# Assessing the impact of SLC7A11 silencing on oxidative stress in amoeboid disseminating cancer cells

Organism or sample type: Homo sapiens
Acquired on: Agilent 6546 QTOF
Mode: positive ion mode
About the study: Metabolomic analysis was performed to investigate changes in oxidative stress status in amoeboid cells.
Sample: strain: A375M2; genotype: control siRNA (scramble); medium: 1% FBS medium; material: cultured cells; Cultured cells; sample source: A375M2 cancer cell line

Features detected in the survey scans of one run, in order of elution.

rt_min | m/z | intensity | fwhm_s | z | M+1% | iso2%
12.44 | 1159.579 | 9.8e3 | 13 | 3 | 130 | -
12.44 | 1485.475 | 9.8e3 | 13 | - | - | -
12.44 | 945.757 | 9.7e3 | 19 | - | - | -
12.44 | 933.665 | 9.6e3 | 11 | - | - | -
12.44 | 1321.900 | 9.6e3 | 15 | - | - | -
12.44 | 933.481 | 9.5e3 | 17 | - | - | -
12.44 | 1025.123 | 9.4e3 | 12 | - | - | -
12.44 | 1282.651 | 9.3e3 | 13 | 2 | 125 | -
12.44 | 933.204 | 9.3e3 | 9 | - | - | -
12.44 | 1485.168 | 9.2e3 | 16 | - | - | -
12.44 | 1155.261 | 8.6e3 | 14 | 3 | 243 | -
12.44 | 933.576 | 8.5e3 | 8 | - | - | -
12.44 | 945.665 | 8.4e3 | 20 | - | - | -
12.44 | 1160.018 | 8.3e3 | 23 | 3 | 105 | -
12.44 | 1025.230 | 8.2e3 | 11 | - | - | -
12.44 | 930.208 | 8.1e3 | 12 | - | - | -
12.44 | 1283.040 | 7.9e3 | 11 | 2 | 93 | -
12.44 | 1281.032 | 7.8e3 | 24 | - | - | -
12.44 | 1321.774 | 7.8e3 | 6 | - | - | -
12.44 | 1461.051 | 7.6e3 | 14 | - | - | -
12.44 | 1277.857 | 7.5e3 | 10 | - | - | -
12.44 | 1136.080 | 7.5e3 | 18 | - | - | -
12.44 | 1162.461 | 7.2e3 | 11 | - | - | -
12.44 | 1485.749 | 7.2e3 | 15 | - | - | -
12.44 | 1303.030 | 7.1e3 | 5 | - | - | -
12.44 | 1143.472 | 6.8e3 | 21 | - | - | -
12.44 | 1027.047 | 6.8e3 | 6 | - | - | -
12.44 | 1302.278 | 6.5e3 | 4 | - | - | -
12.44 | 1486.032 | 6.3e3 | 7 | - | - | -
12.44 | 1326.520 | 6.1e3 | 11 | - | - | -
12.44 | 1175.364 | 5.9e3 | 15 | - | - | -
12.44 | 1307.902 | 5.9e3 | 5 | - | - | -
12.45 | 929.486 | 2.2e4 | 11 | - | - | -
12.45 | 1024.830 | 2.0e4 | 13 | - | - | -
12.45 | 1299.910 | 2.0e4 | 12 | - | - | -
12.45 | 1460.187 | 2.0e4 | 16 | - | - | -
12.45 | 1138.368 | 1.9e4 | 13 | - | - | -
12.45 | 1022.934 | 1.9e4 | 14 | - | - | -
12.45 | 1040.231 | 1.9e4 | 11 | - | - | -
12.45 | 1024.432 | 1.8e4 | 8 | 2 | 89 | -
12.45 | 1138.589 | 1.8e4 | 14 | - | - | -
12.45 | 1277.414 | 1.8e4 | 12 | 2 | 224 | -
12.45 | 931.667 | 1.7e4 | 13 | - | - | -
12.45 | 1155.363 | 1.7e4 | 12 | 3 | 108 | -
12.45 | 1300.285 | 1.7e4 | 7 | - | - | -
12.45 | 1040.029 | 1.4e4 | 11 | - | - | -
12.45 | 930.032 | 1.2e4 | 14 | - | - | -
12.45 | 1485.607 | 1.2e4 | 11 | - | - | -
12.45 | 1460.755 | 1.2e4 | 13 | - | - | -
12.45 | 945.744 | 1.1e4 | 8 | - | - | -
12.45 | 1042.322 | 1.1e4 | 15 | - | - | -
12.45 | 1042.226 | 1.1e4 | 15 | - | - | -
12.45 | 1025.045 | 1.1e4 | 7 | - | - | -
12.45 | 1485.324 | 1.1e4 | 10 | - | - | -
12.45 | 1025.134 | 1.1e4 | 19 | - | - | -
12.45 | 1459.901 | 1.1e4 | 10 | 1 | 101 | -
12.45 | 1282.530 | 1.0e4 | 12 | 2 | 105 | -
12.45 | 852.281 | 1.0e4 | 15 | - | - | -
12.45 | 1304.652 | 1.0e4 | 14 | 2 | 96 | -
12.45 | 945.482 | 9.7e3 | 12 | - | - | -
12.45 | 1158.246 | 9.7e3 | 20 | - | - | -
12.45 | 305.110 | 9.5e3 | 5 | - | - | -
12.45 | 1160.579 | 9.3e3 | 20 | - | - | -
12.45 | 1158.362 | 9.1e3 | 6 | - | - | -
12.45 | 930.221 | 8.9e3 | 10 | - | - | -
12.45 | 931.936 | 8.9e3 | 18 | - | - | -
12.45 | 1045.920 | 8.9e3 | 11 | - | - | -
12.45 | 1300.527 | 8.8e3 | 9 | - | - | -
12.45 | 1040.538 | 8.7e3 | 17 | - | - | -
12.45 | 931.394 | 8.7e3 | 14 | - | - | -
12.45 | 1025.148 | 8.7e3 | 14 | - | - | -
12.45 | 929.311 | 8.7e3 | 18 | 1 | 69 | -
12.45 | 1159.690 | 8.6e3 | 19 | 1 | 111 | -
12.45 | 1307.393 | 8.4e3 | 5 | - | - | -
12.45 | 854.116 | 8.2e3 | 9 | - | - | -
12.45 | 1302.397 | 8.1e3 | 16 | 2 | 127 | -
12.45 | 931.948 | 8.1e3 | 6 | - | - | -
12.45 | 1460.891 | 8.1e3 | 12 | - | - | -
12.45 | 1307.654 | 8.0e3 | 10 | - | - | -
12.45 | 1042.136 | 8.0e3 | 10 | 2 | 86 | -
12.45 | 1156.048 | 7.9e3 | 7 | - | - | -
12.45 | 932.020 | 7.9e3 | 6 | - | - | -
12.45 | 1322.030 | 7.8e3 | 8 | - | - | -
12.45 | 1305.015 | 7.8e3 | 8 | - | - | -
12.45 | 1281.162 | 7.7e3 | 10 | - | - | -
12.45 | 1136.196 | 7.6e3 | 15 | - | - | -
12.45 | 932.035 | 7.5e3 | 12 | - | - | -
12.45 | 1174.913 | 7.5e3 | 6 | - | - | -
12.45 | 1028.622 | 7.2e3 | 6 | - | - | -
12.45 | 852.032 | 7.2e3 | 6 | 3 | 134 | -
12.45 | 1042.036 | 7.0e3 | 9 | 2 | 128 | -
12.45 | 1024.321 | 7.0e3 | 8 | - | - | -
12.45 | 1136.305 | 6.7e3 | 9 | - | - | -
12.45 | 1039.723 | 6.7e3 | 15 | - | - | -
12.45 | 947.840 | 6.6e3 | 7 | - | - | -
12.45 | 1463.324 | 6.3e3 | 8 | - | - | -
12.45 | 1488.609 | 6.0e3 | 14 | - | - | -
12.47 | 1299.784 | 2.2e4 | 14 | - | - | -
12.47 | 1460.471 | 1.9e4 | 12 | - | - | -
12.47 | 1460.615 | 1.8e4 | 13 | - | - | -
